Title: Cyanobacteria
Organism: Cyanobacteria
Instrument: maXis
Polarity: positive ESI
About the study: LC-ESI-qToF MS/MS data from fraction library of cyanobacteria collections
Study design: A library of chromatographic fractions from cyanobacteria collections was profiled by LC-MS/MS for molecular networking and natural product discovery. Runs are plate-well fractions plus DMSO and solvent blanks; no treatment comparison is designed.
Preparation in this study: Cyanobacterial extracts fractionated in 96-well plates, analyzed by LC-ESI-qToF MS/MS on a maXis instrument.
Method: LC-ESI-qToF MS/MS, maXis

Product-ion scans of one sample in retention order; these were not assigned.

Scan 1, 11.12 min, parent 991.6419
strong (>30%): 226.951 227.960 314.067 325.241 365.249 494.563 522.606 607.427 762.625 989.529

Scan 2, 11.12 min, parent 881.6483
strong (>30%): 494.562 583.255 613.454 632.505 767.362 818.602 846.025 877.657 879.494 879.585

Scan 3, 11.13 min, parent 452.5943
strong (>30%): 144.930 223.089 268.290 315.010 345.232 370.811 413.260 449.236 450.249 450.500

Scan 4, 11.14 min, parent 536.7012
strong (>30%): 226.969 262.188 270.327 284.329 318.785 453.793 454.467 533.442 533.825 534.591

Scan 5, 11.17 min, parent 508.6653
strong (>30%): 240.267 256.295 270.312 440.159 453.787 505.310 505.403 506.312 506.466 506.560

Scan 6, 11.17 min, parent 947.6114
strong (>30%): 226.953 247.088 362.928 438.449 494.565 785.340 879.488 881.506 882.505 945.574

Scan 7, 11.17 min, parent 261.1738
strong (>30%): 105.086 178.989 215.136 258.207 259.119 259.149

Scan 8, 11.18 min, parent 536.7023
strong (>30%): 142.939 282.326 335.227 371.170 471.790 518.470 533.336 533.393 534.538 534.670

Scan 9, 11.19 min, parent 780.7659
strong (>30%): 460.399 498.379 762.624 763.624 764.631 777.607 778.607
medium (5-30%): 690.533 761.611 776.596

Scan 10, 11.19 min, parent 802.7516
strong (>30%): 226.950 501.392 625.446 699.550 712.508 715.544 716.547 765.629 799.641 800.592

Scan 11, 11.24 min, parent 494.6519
strong (>30%): 226.952 242.282 270.313

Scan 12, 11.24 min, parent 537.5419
strong (>30%): 142.938 160.085 240.223 399.779 467.404 520.567 534.502 535.327 535.397 535.519

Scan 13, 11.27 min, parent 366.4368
strong (>30%): 172.084 331.336 349.343
medium (5-30%): 127.992 212.205 226.222 297.298 305.200 331.374 364.361

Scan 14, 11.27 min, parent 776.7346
strong (>30%): 460.397 498.380 500.393 689.533 760.603 762.621 763.620
medium (5-30%): 501.391 522.596 774.883

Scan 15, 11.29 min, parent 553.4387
strong (>30%): 497.280 498.283
medium (5-30%): 441.214 499.282 550.628
weak (<5%): 232.138 385.148 442.219 515.288 551.356

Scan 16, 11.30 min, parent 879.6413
strong (>30%): 166.094 583.250 584.256 585.255 623.237 841.496 843.506 876.504
medium (5-30%): 877.609 877.648

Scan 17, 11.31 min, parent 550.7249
strong (>30%): 497.279 498.280
medium (5-30%): 441.215
weak (<5%): 251.042 363.168 475.290 547.423 548.347 548.466 548.567

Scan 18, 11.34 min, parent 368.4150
strong (>30%): 282.314 283.320 326.342
medium (5-30%): 116.132 184.887 284.295 308.333 309.334 349.344 366.362

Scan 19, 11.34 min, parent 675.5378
strong (>30%): 164.922 235.129 291.211 307.190 515.342 591.220 634.401 635.402 640.961 675.545

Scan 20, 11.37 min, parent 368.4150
strong (>30%): 282.317 326.340
medium (5-30%): 241.051 249.269 283.314 284.325 308.329 327.350 329.242 366.372

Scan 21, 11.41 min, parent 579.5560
strong (>30%): 142.938 282.318 492.535 576.387 576.420 576.530 576.602 576.869 577.371 577.879

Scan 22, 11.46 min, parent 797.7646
strong (>30%): 236.150 362.925 430.915 500.393 696.550 713.535 778.621 779.634 794.605 795.559

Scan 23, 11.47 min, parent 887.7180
strong (>30%): 226.951 256.293 362.928 365.195 495.569 532.631 631.326 659.355 725.518 885.676

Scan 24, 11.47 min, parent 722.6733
strong (>30%): 685.435 686.438
medium (5-30%): 226.950 494.565 522.593 701.792 719.496 719.813 720.452 720.590

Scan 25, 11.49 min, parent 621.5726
strong (>30%): 198.049 407.281 581.489 583.485 603.465 618.471 618.549 619.418 619.455 619.882

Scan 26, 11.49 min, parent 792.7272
strong (>30%): 236.146 282.132 463.312 494.572 514.369 575.397 576.390 687.510 694.522 778.619

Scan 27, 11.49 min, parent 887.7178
strong (>30%): 144.081 305.234 494.566 495.566 631.327 659.355 660.374 724.642 751.529 884.666

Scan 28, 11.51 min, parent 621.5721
strong (>30%): 211.059 311.296 407.281 477.360 478.361 510.359 522.587 581.474 618.474 619.448

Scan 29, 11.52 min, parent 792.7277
strong (>30%): 372.169 482.382 514.375 559.405 575.391 576.393 705.542 789.844 790.169 790.610

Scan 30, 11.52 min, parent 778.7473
strong (>30%): 226.949 494.561 500.391 514.372 515.372 689.528 690.532 762.625 774.588 776.595
